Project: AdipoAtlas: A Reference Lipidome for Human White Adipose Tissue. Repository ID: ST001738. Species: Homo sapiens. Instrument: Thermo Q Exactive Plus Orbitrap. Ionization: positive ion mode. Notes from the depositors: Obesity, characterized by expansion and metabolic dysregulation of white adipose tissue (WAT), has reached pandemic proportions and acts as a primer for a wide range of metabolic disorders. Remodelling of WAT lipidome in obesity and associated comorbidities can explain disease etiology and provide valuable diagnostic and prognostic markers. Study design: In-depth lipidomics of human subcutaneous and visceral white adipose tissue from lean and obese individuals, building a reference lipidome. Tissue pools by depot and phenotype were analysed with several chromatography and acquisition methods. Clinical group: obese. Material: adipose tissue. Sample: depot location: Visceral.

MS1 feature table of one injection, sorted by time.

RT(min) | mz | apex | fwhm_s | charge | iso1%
8.45 | 1050.748 | 5.7e5 | 3 | 1 | 49
8.45 | 1067.702 | 5.6e5 | 3 | 1 | 45
8.45 | 582.425 | 5.3e5 | 5 | 1 | 27
8.45 | 1074.744 | 4.7e5 | 3 | 1 | 50
8.46 | 158.013 | 8.5e5 | 2 | - | -
8.46 | 560.311 | 7.3e5 | 4 | 1 | 24
8.46 | 542.337 | 4.7e5 | 5 | - | -
8.48 | 158.027 | 3.5e6 | 3 | - | -
8.49 | 161.082 | 1.4e6 | 2 | - | -
8.49 | 165.077 | 1.4e6 | 2 | - | -
8.49 | 175.098 | 6.4e5 | 2 | - | -
8.49 | 202.109 | 5.3e5 | 3 | - | -
8.49 | 223.064 | 4.9e5 | 3 | - | -
8.51 | 166.086 | 2.5e6 | 5 | 1 | 11
8.51 | 157.975 | 2.2e6 | 13 | - | -
8.51 | 231.116 | 2.1e6 | 12 | - | -
8.51 | 524.363 | 1.5e6 | 4 | 1 | 7
8.51 | 175.985 | 6.6e5 | 5 | - | -
8.52 | 592.470 | 9.6e5 | 4 | 1 | 34
8.53 | 163.098 | 3.6e6 | 3 | - | -
8.53 | 212.074 | 2.4e6 | 7 | - | -
8.53 | 161.082 | 1.5e6 | 3 | - | -
8.53 | 179.093 | 1.2e6 | 3 | - | -
8.53 | 152.082 | 1.0e6 | 3 | - | -
8.53 | 175.098 | 8.2e5 | 3 | - | -
8.53 | 173.082 | 5.0e5 | 3 | - | -
8.54 | 542.322 | 2.1e6 | 5 | 1 | 27
8.54 | 165.077 | 9.7e5 | 3 | - | -
8.54 | 1017.687 | 5.5e5 | 4 | - | -
8.55 | 184.073 | 1.2e6 | 3 | - | -
8.55 | 606.871 | 1.1e6 | 5 | 2 | 43
8.55 | 165.114 | 1.0e6 | 7 | - | -
8.55 | 508.340 | 6.6e5 | 4 | 1 | 26
8.55 | 468.308 | 5.7e5 | 4 | 1 | 21
8.55 | 194.140 | 4.6e5 | 4 | - | -
8.55 | 153.114 | 1.8e6 | 13 | 1 | 10
8.55 | 151.098 | 1.5e6 | 11 | - | -
8.55 | 158.973 | 5.4e5 | 24 | - | -
8.56 | 166.086 | 2.2e6 | 5 | - | -
8.56 | 515.313 | 2.1e6 | 7 | 2 | 48
8.56 | 165.051 | 1.6e6 | 2 | - | -
8.56 | 594.308 | 1.4e6 | 8 | 1 | 37
8.56 | 554.393 | 7.2e5 | 8 | - | -
8.56 | 507.325 | 6.3e5 | 6 | 2 | 63
8.56 | 167.129 | 5.8e5 | 7 | - | -
8.56 | 478.329 | 5.8e5 | 3 | 1 | 37
8.56 | 524.299 | 5.4e5 | 5 | 2 | 54
8.57 | 184.073 | 1.6e6 | 4 | - | -
8.57 | 276.652 | 8.3e5 | 8 | 2 | 26
8.58 | 161.082 | 1.7e6 | 3 | - | -
8.59 | 223.064 | 5.2e5 | 3 | - | -
8.60 | 496.359 | 2.0e6 | 7 | 1 | 27
8.60 | 267.647 | 7.0e5 | 6 | 2 | 30
8.60 | 762.979 | 5.6e5 | 4 | 2 | 65
8.60 | 993.678 | 5.6e5 | 7 | 1 | 34
8.62 | 158.027 | 3.1e6 | 4 | - | -
8.63 | 534.296 | 2.4e6 | 6 | 1 | 24
8.63 | 1013.654 | 2.3e6 | 4 | 1 | 53
8.63 | 165.051 | 2.0e6 | 6 | 1 | 9
8.63 | 606.370 | 1.7e6 | 7 | - | -
8.63 | 564.439 | 6.1e5 | 5 | 1 | 30
8.63 | 222.055 | 4.6e5 | 5 | - | -
8.64 | 165.114 | 1.0e6 | 7 | 1 | 10
8.64 | 199.189 | 9.3e5 | 82 | 1 | 6
8.64 | 192.124 | 7.0e5 | 3 | - | -
8.64 | 154.098 | 6.1e5 | 3 | - | -
8.65 | 516.306 | 1.5e6 | 5 | 1 | 29
8.65 | 161.082 | 8.8e5 | 2 | - | -
8.67 | 158.027 | 3.1e6 | 3 | - | -
8.67 | 166.086 | 2.6e6 | 4 | - | -
8.67 | 157.975 | 2.4e6 | 6 | - | -
8.68 | 258.110 | 1.7e6 | 9 | 1 | 8
8.68 | 504.306 | 6.0e5 | 5 | 1 | 28
8.71 | 165.077 | 1.4e6 | 4 | - | -
8.71 | 179.093 | 1.3e6 | 5 | - | -
8.71 | 156.077 | 4.8e5 | 8 | - | -
8.71 | 166.098 | 4.7e5 | 5 | - | -
8.72 | 151.098 | 1.6e6 | 5 | - | -
8.72 | 161.082 | 1.5e6 | 5 | - | -
8.72 | 152.082 | 9.5e5 | 4 | - | -
8.72 | 175.098 | 8.6e5 | 4 | 1 | 11
8.72 | 167.093 | 7.8e5 | 21 | 1 | 7
8.72 | 223.064 | 6.0e5 | 5 | - | -
8.72 | 202.109 | 5.4e5 | 4 | - | -
8.72 | 214.084 | 4.6e5 | 7 | - | -
8.73 | 153.114 | 1.6e6 | 5 | - | -
8.76 | 468.309 | 3.2e6 | 3 | 1 | 24
8.76 | 151.098 | 1.3e6 | 3 | - | -
8.77 | 175.098 | 6.8e5 | 3 | - | -
8.81 | 154.059 | 9.2e5 | 5 | - | -
8.81 | 629.386 | 6.5e5 | 4 | - | -
8.81 | 316.248 | 6.2e5 | 5 | 1 | 13
8.84 | 510.392 | 3.0e6 | 4 | 1 | 26
8.84 | 606.370 | 2.4e6 | 4 | 2 | 62
8.84 | 628.383 | 2.2e6 | 4 | 2 | 67
8.84 | 166.086 | 2.0e6 | 6 | 1 | 11
8.84 | 151.098 | 1.8e6 | 5 | 1 | 9
8.84 | 153.114 | 1.7e6 | 7 | - | -
8.84 | 159.970 | 8.8e5 | 8 | - | -
8.84 | 180.979 | 8.7e5 | 8 | - | -
